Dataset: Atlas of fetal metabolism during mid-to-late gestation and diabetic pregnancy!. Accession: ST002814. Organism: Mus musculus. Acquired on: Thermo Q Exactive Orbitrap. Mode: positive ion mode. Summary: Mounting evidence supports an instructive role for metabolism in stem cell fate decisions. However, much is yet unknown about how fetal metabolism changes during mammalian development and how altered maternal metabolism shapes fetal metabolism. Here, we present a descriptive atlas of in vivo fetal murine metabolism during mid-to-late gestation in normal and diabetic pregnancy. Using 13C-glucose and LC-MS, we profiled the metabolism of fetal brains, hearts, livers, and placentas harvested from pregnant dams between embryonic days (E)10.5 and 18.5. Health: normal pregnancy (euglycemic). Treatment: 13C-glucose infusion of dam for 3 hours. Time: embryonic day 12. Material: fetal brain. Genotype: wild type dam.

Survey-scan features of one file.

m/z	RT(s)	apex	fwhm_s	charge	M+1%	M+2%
412.8468	1116	4.4e4	17	-	-	-
596.7844	1116	3.0e4	13	-	-	-
372.8282	1116	2.6e4	14	-	-	-
222.9165	1116	1.4e4	17	-	-	-
112.9797	1116	8.5e3	17	-	-	-
257.1679	1116	6.8e3	20	-	-	-
168.0432	1116	5.2e3	17	-	-	-
266.8645	1119	1.9e5	24	-	-	-
328.8646	1119	1.0e5	20	-	-	-
574.8030	1119	3.5e4	17	-	-	-
390.8647	1119	3.1e4	20	-	-	-
612.7584	1119	3.0e4	14	-	-	-
144.8806	1119	2.6e4	24	-	-	-
268.8625	1119	2.4e4	20	-	-	-
284.8750	1119	1.7e4	20	-	-	-
388.8019	1119	1.6e4	13	-	-	-
512.8026	1119	1.5e4	13	-	-	-
674.7584	1119	1.4e4	14	-	-	-
330.8622	1119	1.2e4	13	-	-	-
228.0059	1119	1.2e4	48	-	-	-
144.9318	1119	1.2e4	20	-	-	-
306.8828	1123	8.7e4	30	-	-	-
202.8913	1123	8.6e4	30	-	-	-
366.8204	1123	5.8e4	27	-	-	-
322.8309	1123	4.9e4	27	-	-	-
590.7767	1123	4.8e4	24	-	-	-
428.8207	1123	4.7e4	27	-	-	-
160.8462	1123	3.9e4	14	-	-	-
156.9450	1123	2.7e4	44	-	-	-
490.8207	1123	2.3e4	24	-	-	-
272.0319	1123	2.2e4	44	-	-	-
528.7766	1123	1.9e4	27	-	-	-
712.7140	1123	1.9e4	14	-	-	-
124.9434	1123	1.8e4	38	-	-	-
144.9458	1123	1.7e4	34	-	-	-
592.7746	1123	1.6e4	27	-	-	-
812.6695	1123	1.6e4	13	-	-	-
78.9375	1123	1.4e4	31	-	-	-
368.8182	1123	1.2e4	31	-	-	-
912.6244	1123	1.2e4	21	-	-	-
244.9243	1123	9.5e3	38	-	-	-
344.8385	1126	1.5e5	27	-	-	-
244.8827	1126	9.0e4	30	-	-	-
406.8388	1126	4.7e4	27	-	-	-
628.7325	1126	3.3e4	31	-	-	-
160.8939	1126	3.1e4	31	-	-	-
728.6879	1126	2.9e4	31	-	-	-
176.8112	1126	2.4e4	38	-	-	-
690.7324	1126	1.8e4	21	-	-	-
928.6001	1126	1.5e4	34	-	-	-
466.7764	1126	1.4e4	31	-	-	-
630.7306	1126	1.4e4	31	-	-	-
404.7762	1126	1.3e4	31	-	-	-
246.8810	1126	1.3e4	24	-	-	-
790.6878	1126	1.3e4	24	-	-	-
766.6422	1126	1.2e4	34	-	-	-
666.6873	1126	1.1e4	34	-	-	-
566.7317	1126	1.1e4	27	-	-	-
324.8287	1126	1.1e4	21	-	-	-
408.8367	1126	1.1e4	20	-	-	-
830.6415	1126	1.0e4	34	-	-	-
667.7188	1126	1.0e4	14	-	-	-
160.8888	1126	8.2e3	20	-	-	-
218.8651	1129	1.5e5	27	-	-	-
444.7945	1129	7.7e4	27	-	-	-
606.7505	1129	7.2e4	31	-	-	-
80.9542	1129	6.9e4	37	-	-	-
284.8365	1129	5.9e4	27	-	-	-
324.8544	1129	5.3e4	24	-	-	-
506.7947	1129	4.5e4	24	-	-	-
744.6618	1129	3.6e4	34	-	-	-
176.8482	1129	3.5e4	34	-	-	-
608.7486	1129	3.2e4	31	-	-	-
222.9010	1129	2.8e4	24	-	-	-
346.8363	1129	2.8e4	27	-	-	-
94.9190	1129	2.7e4	17	-	-	-
446.7923	1129	2.3e4	24	-	-	-
94.9264	1129	1.8e4	20	-	-	-
384.7923	1129	1.6e4	31	-	-	-
482.7504	1129	1.6e4	31	-	-	-
746.6613	1129	1.5e4	41	-	-	-
198.8979	1129	1.4e4	27	-	-	-
178.9024	1129	1.4e4	34	-	-	-
508.7929	1129	1.3e4	24	-	-	-
546.7485	1129	1.1e4	31	-	-	-
220.8632	1129	9.8e3	20	-	-	-
708.7042	1129	9.5e3	35	-	-	-
279.0920	1129	8.5e3	89	-	-	-
89.0707	1129	7.8e3	164	-	-	-
866.5972	1129	7.6e3	41	-	-	-
238.8748	1133	1.7e5	24	-	-	-
376.7863	1133	1.6e5	24	-	-	-
243.9797	1133	1.0e5	41	-	-	-
300.8103	1133	9.8e4	24	-	-	-
422.8125	1133	9.1e4	24	-	-	-
438.7864	1133	8.9e4	24	-	-	-
79.9901	1133	8.9e4	27	-	-	-
622.7243	1133	8.7e4	34	-	-	-
180.8709	1133	8.3e4	24	-	-	-
234.8391	1133	6.7e4	24	-	-	-
